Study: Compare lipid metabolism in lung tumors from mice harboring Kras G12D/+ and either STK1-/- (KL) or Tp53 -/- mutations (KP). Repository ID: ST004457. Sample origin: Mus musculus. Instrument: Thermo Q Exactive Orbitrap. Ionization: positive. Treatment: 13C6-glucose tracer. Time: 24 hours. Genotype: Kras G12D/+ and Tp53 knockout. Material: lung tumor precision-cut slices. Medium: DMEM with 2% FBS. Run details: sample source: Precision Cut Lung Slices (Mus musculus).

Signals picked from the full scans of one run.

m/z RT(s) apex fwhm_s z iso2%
532.351 400 3.4e6 5 1 3
449.254 400 1.6e6 5 1 -
391.341 400 1.5e6 5 1 -
493.280 400 1.1e6 5 1 -
482.287 400 9.2e5 5 1 -
457.349 400 8.4e5 5 1 -
351.298 400 8.1e5 6 1 -
500.276 401 2.1e6 6 1 4
582.376 401 1.3e6 6 1 6
581.308 401 1.8e6 5 1 5
339.289 401 9.6e5 9 - -
386.326 401 7.8e5 6 1 -
487.355 402 2.8e6 5 1 5
599.318 402 8.6e5 6 1 -
678.433 402 7.2e5 5 1 -
584.318 402 7.1e5 5 1 -
410.347 402 2.4e6 5 1 3
482.324 402 2.1e6 6 1 4
403.232 404 2.9e6 5 1 3
570.339 404 2.9e6 5 1 5
329.159 404 1.2e6 5 1 -
546.399 404 7.3e5 6 1 -
524.298 405 5.3e6 8 1 5
442.352 405 3.3e6 6 1 5
519.315 405 1.6e6 7 1 -
610.407 405 9.8e5 6 1 -
546.280 405 9.1e5 8 1 -
372.347 405 6.3e5 5 1 -
596.391 405 3.2e6 5 1 6
725.481 405 1.1e6 5 1 -
397.331 405 9.0e5 7 1 -
710.397 405 7.0e5 5 1 10
618.374 406 7.6e5 6 1 -
704.389 406 1.3e6 5 1 -
333.242 406 9.5e5 5 1 -
452.277 407 3.4e6 7 1 4
445.308 407 6.6e5 5 1 -
349.294 408 1.2e6 6 1 -
366.321 408 1.1e6 5 1 -
502.373 408 8.2e5 6 1 -
555.376 408 7.9e5 5 1 -
511.303 409 1.1e6 5 1 -
493.292 409 9.9e5 5 - -
533.284 410 6.3e5 5 1 -
692.449 410 1.1e6 5 1 10
623.411 410 1.1e6 12 - -
542.321 411 3.1e6 6 1 -
313.321 411 2.6e6 14 1 -
559.324 411 2.0e6 5 1 6
545.332 411 1.6e6 5 1 -
690.433 411 1.3e6 5 1 -
472.342 411 8.4e5 7 1 -
627.386 411 7.8e5 5 1 -
332.320 412 1.1e6 7 1 -
568.339 412 7.5e6 5 1 6
448.342 412 6.8e6 6 1 4
547.349 412 6.5e6 6 1 4
566.321 412 2.9e6 6 1 -
571.349 412 1.9e6 6 1 5
590.321 412 9.7e5 6 1 -
569.331 412 7.6e5 6 - -
574.339 413 4.4e6 5 1 5
592.350 413 2.1e6 6 1 7
398.326 413 1.6e6 7 1 -
454.329 413 1.1e6 5 1 -
614.332 413 1.1e6 5 1 -
509.337 414 2.5e6 6 1 4
485.334 414 1.8e6 5 1 -
305.268 414 1.7e6 5 1 -
504.306 414 1.2e6 5 1 -
486.349 414 6.7e5 6 - -
320.258 414 1.0e6 5 1 -
325.213 414 6.5e5 5 1 -
556.441 415 8.3e5 6 1 -
467.373 416 1.3e6 8 1 -
661.368 416 7.3e5 6 1 -
639.386 416 6.8e5 8 1 -
478.293 416 4.7e6 5 1 4
517.330 416 4.1e6 8 1 4
624.423 416 1.1e6 5 1 6
481.303 416 6.5e5 5 - -
526.292 418 6.4e6 5 1 5
348.274 418 3.1e6 5 1 -
524.274 418 2.5e6 5 1 -
668.413 418 1.1e6 6 1 8
505.302 418 9.0e5 5 1 -
361.273 418 8.7e5 5 1 -
548.274 418 8.3e5 5 1 -
529.302 418 7.6e5 5 1 -
445.308 418 5.0e6 5 1 3
410.266 418 1.1e6 5 1 -
311.294 419 2.3e6 6 1 -
706.465 420 7.2e6 5 1 9
728.447 420 2.4e6 4 1 9
413.348 420 7.1e5 5 1 -
326.378 420 6.3e6 8 1 2
261.242 420 1.1e6 5 1 -
666.397 420 8.1e5 5 1 -
504.334 421 3.8e6 5 1 5
545.333 421 3.2e6 7 1 -
332.320 421 1.7e6 5 1 8
512.415 421 1.5e6 5 1 -
526.315 421 9.9e5 6 1 -
486.323 421 3.7e6 5 1 4
468.313 421 1.1e6 5 1 -
593.331 421 9.6e5 6 1 -
571.349 422 7.4e6 5 1 5
413.289 422 7.0e5 6 1 -
590.321 422 3.8e6 6 1 7
582.295 422 7.4e5 6 1 -
569.332 423 2.3e6 6 1 -
603.387 423 6.5e5 6 1 -
272.258 423 6.5e5 5 1 -
428.315 424 9.6e5 5 1 -
650.402 425 9.7e5 9 1 -
716.447 425 8.5e5 4 1 -
356.315 425 8.2e5 4 1 -
648.423 425 6.3e5 16 1 -
694.464 426 2.4e6 6 1 9
468.389 426 2.0e6 5 1 6
341.305 426 1.9e6 6 1 -
624.386 426 2.3e6 6 1 7
548.274 426 1.8e6 7 1 8
524.274 427 4.3e6 8 1 -
481.302 427 1.8e6 6 1 -
500.274 427 8.7e5 7 - -
570.355 427 7.1e5 6 - -
601.334 427 6.4e5 6 1 -
505.302 427 2.2e6 6 1 3
529.302 427 2.1e6 6 1 5
422.323 427 1.6e6 6 - -
484.282 427 7.3e5 5 1 -
610.407 428 1.3e6 5 1 7
508.339 428 1.3e6 7 1 6
521.331 429 2.7e6 9 1 -
555.387 429 1.2e6 6 1 -
534.295 429 1.1e6 8 - -
427.305 429 8.7e5 5 1 -
638.402 430 6.9e6 5 1 6
660.384 430 9.0e5 7 1 -
424.363 430 2.3e6 6 1 -
289.323 432 2.0e6 9 1 -
546.355 432 1.9e6 5 1 8
652.454 432 1.6e6 5 1 9
699.371 432 1.5e6 6 1 -
450.357 432 9.3e5 7 1 -
282.279 433 5.2e6 8 1 2
307.333 433 2.5e6 9 1 -
439.341 433 8.3e5 8 1 -
528.308 433 7.3e5 5 1 -
300.289 434 5.5e6 8 1 2
454.292 434 7.4e6 5 1 4
568.360 434 2.1e6 5 1 -
719.533 434 1.8e6 6 1 9
676.416 434 1.6e6 6 1 6
457.302 434 1.5e6 5 1 -
476.274 434 8.8e5 4 1 -
402.357 434 7.7e5 7 - -
674.437 434 7.2e5 7 1 -
634.368 435 2.1e6 4 1 5
329.247 435 3.0e6 5 1 -
373.211 435 1.1e6 5 1 -
652.418 435 6.4e5 17 1 -
648.384 436 4.5e6 5 1 5
583.370 436 1.1e6 5 1 -
381.335 436 8.4e5 6 1 -
597.386 436 3.7e6 6 1 5
380.336 436 1.7e6 5 - -
421.339 436 1.3e6 4 1 -
296.294 436 7.4e5 5 1 -
285.242 436 6.7e5 20 - -
623.316 437 3.0e6 4 1 7
363.310 437 1.4e6 5 1 -
417.336 437 1.3e6 5 1 -
336.326 437 1.2e6 9 1 -
616.358 437 8.8e5 5 1 -
570.355 437 3.7e6 4 1 9
341.305 437 2.8e6 5 1 -
573.365 437 1.2e6 4 1 -
604.344 437 1.2e6 5 1 -
586.333 438 2.1e6 5 1 7
730.464 438 1.1e6 4 1 -
504.307 438 6.5e5 4 1 -
608.391 438 4.8e6 7 1 -
678.434 438 8.0e5 6 - -
708.480 438 6.4e5 5 1 -
610.407 440 2.9e6 6 1 8
444.368 441 2.8e6 11 - -
552.329 441 8.4e5 6 - -
506.373 441 7.8e5 5 - -
404.315 441 2.3e6 5 1 -
478.328 441 1.3e6 5 - -
507.375 441 7.9e5 6 - -
509.382 441 7.4e5 6 1 -
537.305 441 7.2e5 6 - -
505.369 441 6.9e5 6 - -
515.313 442 9.6e5 6 2 -
445.371 443 7.9e5 10 - -
322.274 443 4.1e6 6 1 2
534.295 443 3.5e6 8 1 6
